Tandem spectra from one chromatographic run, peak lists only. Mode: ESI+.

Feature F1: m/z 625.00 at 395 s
large [50-100%]: m/z 461.1423; 373.2198; 282.2222
medium [15-50%]: m/z 573.2676; 462.1454; 453.1160; 416.3159; 374.2231; 283.2260; 270.2217; 266.1915; 265.1075; 254.1910; 229.0477; 207.0658; 149.0237
small [0-15%]: m/z 609.3823; 363.1785; 284.2364; 272.2368; 268.2058; 258.2217

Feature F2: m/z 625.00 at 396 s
large [50-100%]: m/z 461.1416; 373.2195; 282.2221
medium [15-50%]: m/z 573.2677; 462.1451; 453.1157; 416.3157; 374.2235; 283.2252; 272.2370; 270.2216; 266.1908; 265.1074; 254.1909; 252.1747; 207.0657; 149.0235
small [0-15%]: m/z 363.1777; 268.2059; 258.2220; 236.1436; 229.0474

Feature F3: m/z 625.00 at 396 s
large [50-100%]: m/z 461.1417; 373.2195; 282.2219
medium [15-50%]: m/z 573.2671; 453.1160; 416.3160; 374.2238; 272.2371; 270.2217; 266.1906; 265.1075; 254.1912; 252.1747; 236.1433; 207.0655; 149.0235
small [0-15%]: m/z 462.1458; 363.1779; 284.2363; 283.2248; 268.2064; 258.2221

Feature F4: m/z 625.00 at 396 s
large [50-100%]: m/z 461.1425; 373.2199; 282.2224
medium [15-50%]: m/z 573.2681; 374.2232; 272.2378; 270.2218; 266.1906; 265.1072; 252.1753; 236.1439; 207.0661; 149.0238
small [0-15%]: m/z 609.3824; 462.1457; 453.1165; 363.1789; 284.2374; 283.2256; 268.2063; 258.2224; 254.1908

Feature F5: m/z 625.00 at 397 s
large [50-100%]: m/z 461.1423; 373.2198
medium [15-50%]: m/z 573.2683; 374.2230; 282.2220; 272.2380; 270.2221; 268.2058; 266.1915; 265.1076; 254.1912; 252.1751; 236.1438; 207.0658; 149.0234
small [0-15%]: m/z 462.1465; 453.1159; 447.2922; 284.2371; 258.2224; 229.0476; 84.9599

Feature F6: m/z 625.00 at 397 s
large [50-100%]: m/z 373.2198
medium [15-50%]: m/z 461.1419; 453.1161; 374.2237; 282.2221; 272.2374; 270.2218; 268.2065; 266.1913; 265.1074; 258.2222; 254.1904; 252.1752; 236.1439; 207.0656; 149.0236
small [0-15%]: m/z 573.2677; 447.2931; 284.2372; 229.0472; 201.0467; 84.9601

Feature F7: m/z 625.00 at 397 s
large [50-100%]: m/z 373.2193
medium [15-50%]: m/z 461.1416; 453.1156; 374.2225; 284.2376; 282.2226; 272.2372; 270.2214; 268.2058; 266.1911; 265.1084; 258.2220; 254.1904; 252.1752; 236.1433; 229.0484; 207.0655; 149.0234
small [0-15%]: m/z 573.2682; 447.2924; 279.0925; 84.9604

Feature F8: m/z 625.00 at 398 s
large [50-100%]: m/z 373.2193
medium [15-50%]: m/z 461.1423; 453.1155; 447.2924; 374.2228; 344.2120; 284.2375; 272.2374; 270.2221; 268.2066; 266.1911; 265.1073; 258.2225; 254.1904; 252.1753; 236.1435; 207.0650; 149.0233
small [0-15%]: m/z 609.3816; 282.2216; 229.0479; 84.9598

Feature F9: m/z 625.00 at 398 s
large [50-100%]: m/z 373.2195; 266.1915
medium [15-50%]: m/z 461.1423; 453.1167; 447.2924; 374.2233; 344.2121; 284.2376; 282.2218; 272.2372; 270.2217; 268.2064; 265.1076; 258.2225; 254.1911; 252.1745; 236.1439; 207.0657; 149.0234; 84.9602
small [0-15%]: m/z 565.3568; 201.0473

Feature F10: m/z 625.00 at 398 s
large [50-100%]: m/z 461.1421; 373.2191; 266.1916
medium [15-50%]: m/z 447.2926; 344.2123; 313.1816; 284.2376; 279.0939; 272.2374; 270.2213; 268.2065; 267.1935; 265.1077; 258.2219; 254.1909; 252.1750; 236.1439; 207.0658; 201.0466; 159.0805; 149.0236; 84.9598

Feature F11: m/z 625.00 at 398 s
large [50-100%]: m/z 461.1418; 447.2928; 373.2191; 272.2371; 270.2221; 266.1910; 254.1911
medium [15-50%]: m/z 344.2125; 329.1359; 313.1812; 303.1684; 284.2371; 268.2061; 265.1075; 258.2214; 252.1742; 236.1433; 207.0654; 201.0466; 159.0804; 149.0237; 84.9595

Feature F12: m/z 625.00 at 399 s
large [50-100%]: m/z 461.1424; 447.2925; 373.2197; 303.1685; 266.1919
medium [15-50%]: m/z 329.1369; 313.1804; 304.1729; 284.2373; 272.2371; 270.2219; 268.2063; 265.1078; 258.2218; 254.1908; 252.1749; 236.1448; 207.0659; 201.0472; 159.0809; 149.0237; 84.9598

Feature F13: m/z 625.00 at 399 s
large [50-100%]: m/z 303.1682
medium [15-50%]: m/z 461.1420; 447.2927; 304.1716; 268.2063; 266.1909
small [0-15%]: m/z 373.2184; 329.1365; 313.1805; 284.2376; 272.2374; 270.2213; 265.1077; 258.2215; 254.1901; 252.1743; 207.0658; 201.0468; 159.0804; 149.0235; 137.0600; 84.9598

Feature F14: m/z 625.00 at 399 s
large [50-100%]: m/z 303.1681
medium [15-50%]: m/z 304.1715
small [0-15%]: m/z 461.1420; 447.2920; 373.2188; 329.1366; 284.2377; 272.2372; 270.2217; 268.2058; 266.1906; 265.1067; 254.1903; 252.1752; 207.0657; 159.0808; 149.0236; 137.0602

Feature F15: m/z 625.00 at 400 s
large [50-100%]: m/z 303.1680
medium [15-50%]: m/z 304.1717
small [0-15%]: m/z 461.1415; 447.2926; 284.2375; 272.2376; 270.2222; 268.2064; 266.1909; 137.0598

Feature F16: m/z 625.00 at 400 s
large [50-100%]: m/z 303.1682
medium [15-50%]: m/z 304.1719
small [0-15%]: m/z 461.1413; 447.2926; 272.2376; 268.2064; 137.0602

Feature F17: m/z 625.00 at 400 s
large [50-100%]: m/z 303.1683
medium [15-50%]: m/z 304.1718
small [0-15%]: m/z 447.2929; 272.2377; 254.1904; 137.0601

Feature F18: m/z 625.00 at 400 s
large [50-100%]: m/z 303.1678
medium [15-50%]: m/z 447.2923; 304.1711
small [0-15%]: m/z 284.2370; 272.2374; 270.2217; 254.1908

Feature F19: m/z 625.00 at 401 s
large [50-100%]: m/z 303.1682
medium [15-50%]: m/z 447.2925; 304.1716; 272.2377
small [0-15%]: m/z 557.2209; 448.2962; 284.2374; 282.2219; 270.2219; 268.2069; 266.1913; 254.1904; 208.1127

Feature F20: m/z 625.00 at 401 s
large [50-100%]: m/z 447.2923; 303.1678
medium [15-50%]: m/z 272.2375
small [0-15%]: m/z 557.2205; 448.2956; 417.2445; 304.1711; 284.2366; 282.2214; 280.2057; 273.2406; 270.2216; 268.2060; 266.1907; 258.2211; 254.1903; 252.1754; 222.1280; 208.1120; 201.0472; 137.0599; 84.9597

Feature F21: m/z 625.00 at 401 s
large [50-100%]: m/z 447.2926; 303.1678
medium [15-50%]: m/z 448.2956; 284.2374; 282.2217; 272.2372
small [0-15%]: m/z 557.2209; 417.2455; 304.1721; 280.2054; 279.0945; 270.2218; 268.2070; 266.1901; 258.2227; 256.2061; 254.1905; 252.1750; 248.1435; 208.1115; 201.0466; 84.9601

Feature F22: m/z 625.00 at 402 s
large [50-100%]: m/z 447.2928
medium [15-50%]: m/z 448.2967; 303.1678; 282.2221; 272.2374
small [0-15%]: m/z 573.2681; 557.2209; 461.2712; 417.2461; 284.2372; 280.2067; 279.0935; 270.2218; 268.2065; 266.1909; 254.1906; 252.1752; 248.1430; 208.1123; 201.0479; 187.0757; 84.9599

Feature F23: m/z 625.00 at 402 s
large [50-100%]: m/z 447.2926
medium [15-50%]: m/z 448.2961; 282.2219; 272.2372
small [0-15%]: m/z 573.2675; 461.2726; 417.2454; 303.1676; 284.2369; 280.2054; 279.0941; 270.2216; 268.2059; 266.1911; 254.1907; 252.1744; 248.1438; 236.1443; 208.1125; 201.0470; 187.0753; 84.9597

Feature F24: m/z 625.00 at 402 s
large [50-100%]: m/z 447.2927
medium [15-50%]: m/z 448.2960; 282.2214; 272.2374; 187.0753
small [0-15%]: m/z 573.2681; 461.2721; 417.2439; 315.1593; 284.2371; 279.0939; 270.2216; 268.2061; 266.1907; 254.1907; 252.1748; 248.1443; 236.1434; 201.0474; 84.9599

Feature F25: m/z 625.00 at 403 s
large [50-100%]: m/z 447.2929
medium [15-50%]: m/z 448.2965; 187.0758
small [0-15%]: m/z 573.2681; 461.2723; 417.2448; 315.1599; 284.2373; 282.2220; 279.0941; 272.2379; 270.2224; 268.2058; 266.1910; 254.1911; 252.1755; 248.1431; 207.0660; 201.0470; 84.9600

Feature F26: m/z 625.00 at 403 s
large [50-100%]: m/z 447.2925
medium [15-50%]: m/z 448.2963; 187.0756
small [0-15%]: m/z 573.2684; 315.1590; 284.2375; 282.2218; 279.0936; 272.2374; 270.2219; 268.2059; 266.1901; 254.1913; 201.0473; 84.9600

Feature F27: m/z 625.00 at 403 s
large [50-100%]: m/z 447.2924
medium [15-50%]: m/z 448.2957
small [0-15%]: m/z 573.2673; 459.2359; 284.2371; 272.2372; 270.2214; 268.2056; 266.1902; 254.1910; 187.0751; 84.9596

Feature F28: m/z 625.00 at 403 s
large [50-100%]: m/z 447.2924
medium [15-50%]: m/z 448.2959
small [0-15%]: m/z 459.2361; 419.2052; 284.2374; 272.2376; 270.2220; 268.2056; 266.1905; 254.1914; 187.0754; 84.9600

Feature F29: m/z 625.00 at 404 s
large [50-100%]: m/z 447.2921
medium [15-50%]: m/z 448.2957
small [0-15%]: m/z 459.2355; 419.2050; 331.2349; 287.1734; 284.2367; 272.2370; 270.2216; 268.2058; 266.1907; 254.1907; 248.1432

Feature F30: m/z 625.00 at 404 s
large [50-100%]: m/z 447.2925
medium [15-50%]: m/z 448.2960; 287.1734
small [0-15%]: m/z 459.2364; 419.2038; 371.2033; 331.2355; 284.2370; 272.2377; 270.2212; 268.2063; 266.1906; 254.1908; 248.1436; 210.1496

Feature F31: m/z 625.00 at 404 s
large [50-100%]: m/z 447.2926
medium [15-50%]: m/z 448.2958; 331.2357; 287.1732
small [0-15%]: m/z 419.2039; 371.2039; 332.2388; 288.1759; 284.2375; 272.2374; 270.2212; 268.2056; 266.1912; 254.1906; 248.1434; 210.1489; 84.9598

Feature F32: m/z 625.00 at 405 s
large [50-100%]: m/z 447.2921; 287.1730
medium [15-50%]: m/z 448.2957; 331.2356
small [0-15%]: m/z 419.2040; 371.2037; 332.2380; 321.1342; 288.1759; 284.2369; 272.2368; 270.2213; 268.2055; 266.1907; 210.1484; 101.0350

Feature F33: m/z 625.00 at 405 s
large [50-100%]: m/z 447.2925; 287.1731
medium [15-50%]: m/z 448.2961; 331.2355; 288.1764
small [0-15%]: m/z 419.2037; 371.2043; 332.2390; 321.1346; 284.2372; 272.2374; 270.2214; 268.2056; 266.1908; 210.1488; 101.0347

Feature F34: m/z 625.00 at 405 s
large [50-100%]: m/z 447.2927; 287.1732
medium [15-50%]: m/z 331.2357; 288.1765
small [0-15%]: m/z 448.2965; 419.2044; 321.1345; 284.2372; 272.2368; 268.2062; 266.1908; 210.1489; 101.0349

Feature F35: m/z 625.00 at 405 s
large [50-100%]: m/z 287.1732
medium [15-50%]: m/z 447.2926; 288.1765
small [0-15%]: m/z 448.2957; 419.2039; 331.2357; 321.1341; 284.2367; 272.2374; 101.0349

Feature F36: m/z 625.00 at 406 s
large [50-100%]: m/z 287.1731
medium [15-50%]: m/z 447.2925; 288.1765
small [0-15%]: m/z 448.2960; 331.2359; 321.1344; 289.1857; 284.2374; 272.2370; 266.1910; 101.0347

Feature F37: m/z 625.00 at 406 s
large [50-100%]: m/z 287.1734
medium [15-50%]: m/z 447.2930; 288.1767
small [0-15%]: m/z 511.1585; 448.2964; 331.2356; 321.1344; 289.1867; 284.2375; 272.2375; 266.1903; 265.1077; 183.1133; 101.0350

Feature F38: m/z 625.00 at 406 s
large [50-100%]: m/z 447.2923; 287.1731
medium [15-50%]: m/z 511.1572; 288.1759
small [0-15%]: m/z 512.1609; 448.2956; 344.2120; 321.1339; 289.1865; 284.2373; 272.2371; 268.2060; 266.1905; 265.1065; 254.1908; 207.0658; 183.1132; 149.0233; 101.0347

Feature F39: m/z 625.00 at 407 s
large [50-100%]: m/z 511.1572; 447.2925; 287.1732
medium [15-50%]: m/z 512.1613; 448.2963; 344.2121; 288.1758; 272.2373; 265.1071; 149.0234
small [0-15%]: m/z 491.3192; 371.2045; 345.2157; 289.1871; 284.2373; 270.2215; 268.2060; 266.1909; 254.1910; 207.0654; 101.0352; 84.9598

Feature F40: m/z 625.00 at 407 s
large [50-100%]: m/z 511.1574; 447.2927
medium [15-50%]: m/z 512.1610; 344.2125; 287.1733; 265.1074; 207.0655; 149.0235
small [0-15%]: m/z 513.1650; 491.3190; 448.2962; 345.2154; 288.1772; 284.2377; 272.2371; 270.2218; 268.2063; 266.1908; 266.1098; 254.1910; 166.1223; 84.9599

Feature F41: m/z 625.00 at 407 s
large [50-100%]: m/z 511.1572
medium [15-50%]: m/z 512.1609; 447.2926; 344.2122; 265.1072; 207.0652; 149.0232
small [0-15%]: m/z 513.1636; 491.3183; 448.2958; 345.2150; 329.1362; 287.1734; 284.2373; 272.2373; 268.2059; 266.1914; 266.1100; 254.1902; 166.1225

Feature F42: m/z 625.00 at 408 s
large [50-100%]: m/z 511.1587
medium [15-50%]: m/z 512.1622; 447.2937; 344.2128; 265.1078; 149.0238
small [0-15%]: m/z 513.1656; 491.3194; 448.2974; 345.2158; 329.1364; 287.1734; 284.2377; 272.2380; 266.1921; 266.1118; 254.1916; 207.0656; 166.1229; 84.9599

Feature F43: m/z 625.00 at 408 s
large [50-100%]: m/z 511.1573
medium [15-50%]: m/z 512.1609; 447.2925; 344.2118; 265.1070; 207.0651; 149.0234
small [0-15%]: m/z 513.1634; 491.3189; 448.2959; 345.2151; 329.1365; 284.2371; 272.2372; 268.2063; 266.1910; 266.1108; 254.1903; 166.1227

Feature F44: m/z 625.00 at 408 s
large [50-100%]: m/z 511.1573
medium [15-50%]: m/z 512.1608; 447.2926; 344.2121; 265.1073; 207.0653; 149.0235
small [0-15%]: m/z 513.1635; 491.3183; 448.2958; 345.2155; 329.1363; 284.2374; 272.2373; 268.2057; 266.1908; 266.1112; 254.1906; 166.1229; 84.9601

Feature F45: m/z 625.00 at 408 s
large [50-100%]: m/z 511.1573
medium [15-50%]: m/z 512.1609; 447.2924; 344.2120; 265.1073; 207.0650; 149.0235
small [0-15%]: m/z 513.1636; 491.3178; 448.2950; 381.1781; 345.2155; 329.1366; 284.2371; 272.2373; 270.2216; 268.2065; 266.1909; 266.1108; 256.2063; 254.1905; 84.9598

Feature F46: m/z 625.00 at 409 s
large [50-100%]: m/z 511.1573
medium [15-50%]: m/z 512.1608; 447.2921; 344.2120; 272.2374; 265.1074; 207.0651; 149.0235
small [0-15%]: m/z 491.3192; 453.1158; 448.2963; 445.2766; 381.1794; 329.1364; 284.2370; 268.2062; 266.1909; 256.2053; 254.1909; 252.1755; 201.0476; 84.9600

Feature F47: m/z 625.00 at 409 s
large [50-100%]: m/z 511.1573
medium [15-50%]: m/z 512.1610; 447.2923; 272.2373; 265.1071; 207.0654; 149.0234
small [0-15%]: m/z 491.3178; 453.1160; 448.2971; 445.2766; 359.1827; 344.2127; 329.1357; 284.2369; 282.2225; 270.2220; 268.2061; 266.1910; 256.2060; 254.1910; 84.9598

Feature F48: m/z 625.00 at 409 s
large [50-100%]: m/z 511.1577
medium [15-50%]: m/z 512.1615; 447.2924; 265.1074; 207.0655; 149.0232
small [0-15%]: m/z 491.3186; 453.1155; 445.2758; 359.1834; 325.1261; 284.2372; 282.2214; 279.0934; 272.2376; 268.2064; 266.1910; 266.1119; 256.2059; 254.1910; 201.0463; 84.9597

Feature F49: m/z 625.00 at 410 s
large [50-100%]: m/z 511.1577
medium [15-50%]: m/z 512.1609; 447.2920; 265.1073; 207.0654; 149.0234
small [0-15%]: m/z 491.3192; 453.1161; 445.2770; 359.1826; 325.1268; 284.2374; 282.2220; 280.2067; 272.2370; 270.2217; 268.2058; 266.1907; 256.2065; 254.1904; 229.0474; 84.9597

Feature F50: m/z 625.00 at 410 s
large [50-100%]: m/z 511.1570
medium [15-50%]: m/z 512.1600; 447.2920; 265.1073; 207.0651; 149.0233
small [0-15%]: m/z 535.3430; 513.1627; 491.3183; 453.1158; 445.2763; 359.1825; 325.1255; 284.2375; 282.2219; 279.0941; 272.2372; 268.2065; 266.1906; 254.1906; 229.0479; 201.0468

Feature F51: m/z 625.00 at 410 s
large [50-100%]: m/z 511.1573
medium [15-50%]: m/z 512.1609; 265.1075; 207.0656; 149.0235
small [0-15%]: m/z 574.3152; 535.3452; 491.3178; 453.1159; 447.2921; 445.2773; 325.1261; 305.1004; 284.2375; 280.2067; 279.0933; 272.2371; 268.2056; 266.1902; 254.1905; 229.0471; 201.0467

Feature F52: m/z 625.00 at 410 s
large [50-100%]: m/z 511.1570
medium [15-50%]: m/z 512.1606; 265.1071; 207.0652; 149.0234
small [0-15%]: m/z 574.3144; 535.3450; 491.3182; 453.1158; 447.2917; 445.2762; 325.1254; 284.2374; 279.0929; 272.2372; 270.2208; 268.2060; 266.1896; 254.1905; 229.0470; 201.0464; 84.9596

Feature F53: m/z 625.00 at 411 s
large [50-100%]: m/z 511.1576
medium [15-50%]: m/z 512.1611; 445.2772; 284.2375; 272.2374; 265.1076; 207.0656; 149.0235
small [0-15%]: m/z 574.3146; 535.3452; 491.3193; 453.1160; 447.2923; 325.1256; 279.0939; 270.2209; 268.2059; 266.1908; 254.1904; 229.0472; 201.0468; 84.9600

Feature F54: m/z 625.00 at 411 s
large [50-100%]: m/z 511.1573
medium [15-50%]: m/z 512.1614; 491.3185; 447.2914; 445.2766; 284.2375; 279.0942; 272.2379; 266.1906; 265.1069; 207.0654; 201.0464; 149.0233
small [0-15%]: m/z 535.3445; 505.2972; 453.1148; 423.3623; 325.1262; 268.2059; 254.1908; 229.0477; 84.9601

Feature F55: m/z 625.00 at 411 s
large [50-100%]: m/z 511.1570
medium [15-50%]: m/z 512.1610; 491.3183; 453.1152; 445.2764; 284.2368; 279.0927; 274.2739; 272.2374; 266.1903; 265.1072; 207.0651; 201.0469; 149.0233
small [0-15%]: m/z 535.3438; 447.2911; 423.3616; 373.1981; 325.1257; 268.2055; 254.1905; 84.9600

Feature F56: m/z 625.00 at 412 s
large [50-100%]: m/z 511.1572; 274.2741
medium [15-50%]: m/z 512.1607; 453.1156; 445.2764; 284.2371; 279.0933; 272.2376; 266.1898; 265.1074; 207.0654; 201.0467; 149.0232
small [0-15%]: m/z 535.3441; 491.3185; 447.2908; 373.1985; 355.0813; 297.0399; 275.2780; 268.2065; 254.1905

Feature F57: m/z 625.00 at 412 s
large [50-100%]: m/z 511.1574; 453.1154; 274.2743; 207.0656; 149.0235
medium [15-50%]: m/z 512.1606; 454.1187; 445.2769; 355.0814; 297.0396; 284.2375; 275.2776; 272.2378; 265.1072; 189.0551
small [0-15%]: m/z 491.3191; 475.2298; 413.1238; 373.1994; 266.1912; 256.2635; 201.0466

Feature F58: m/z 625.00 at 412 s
large [50-100%]: m/z 511.1571; 453.1152; 274.2743; 207.0654; 149.0234
medium [15-50%]: m/z 454.1182; 445.2766; 413.1230; 355.0811; 297.0395; 275.2775; 265.1073; 189.0548
small [0-15%]: m/z 512.1603; 475.2297; 475.0971; 289.1891; 284.2371; 272.2376; 256.2641; 229.0474; 121.0283

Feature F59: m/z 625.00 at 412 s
large [50-100%]: m/z 453.1151; 274.2744; 149.0234
medium [15-50%]: m/z 511.1574; 454.1189; 413.1233; 355.0813; 297.0394; 265.1074; 207.0653; 189.0549
small [0-15%]: m/z 512.1616; 475.2298; 475.0974; 445.2769; 289.1892; 284.2375; 275.2780; 272.2379; 256.2639; 229.0475; 121.0284

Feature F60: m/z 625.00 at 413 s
large [50-100%]: m/z 453.1154; 149.0234
medium [15-50%]: m/z 511.1572; 454.1187; 413.1234; 355.0814; 297.0394; 289.1891; 274.2745; 265.1075; 207.0654; 189.0549
small [0-15%]: m/z 475.2293; 475.0972; 445.2764; 356.0846; 298.0428; 284.2376; 275.2776; 272.2377; 229.0475; 121.0287

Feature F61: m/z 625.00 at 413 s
large [50-100%]: m/z 453.1154; 149.0235
medium [15-50%]: m/z 454.1185; 413.1231; 355.0811; 297.0396; 289.1889; 274.2741; 265.1074; 207.0653; 189.0550
small [0-15%]: m/z 511.1574; 475.2290; 475.0973; 469.0807; 445.2773; 356.0847; 298.0437; 272.2375; 229.0474; 150.0273; 121.0284

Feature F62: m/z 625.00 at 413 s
large [50-100%]: m/z 453.1153; 149.0234
medium [15-50%]: m/z 454.1186; 413.1229; 355.0811; 297.0395; 289.1889; 207.0655; 189.0548
small [0-15%]: m/z 511.1570; 475.2297; 475.0976; 469.0813; 445.2764; 356.0848; 298.0438; 290.1917; 274.2743; 272.2370; 265.1073; 229.0477; 121.0283

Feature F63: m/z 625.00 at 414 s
large [50-100%]: m/z 453.1152; 289.1888; 149.0233
medium [15-50%]: m/z 454.1188; 413.1229; 355.0811; 297.0396; 207.0654; 189.0549
small [0-15%]: m/z 511.1574; 475.2295; 475.0974; 469.0816; 445.2770; 356.0850; 298.0437; 290.1922; 274.2738; 272.2373; 265.1072; 229.0476; 121.0284

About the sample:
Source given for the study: cover crops
This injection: setting: hydroponic; material: root exudate; method: UPLC T3 column, positive mode, Q-TOF DIA
Dataset: CoverCrop RootExudates LCMS/MS DIA
Tags: cover crops, root exudates
MassIVE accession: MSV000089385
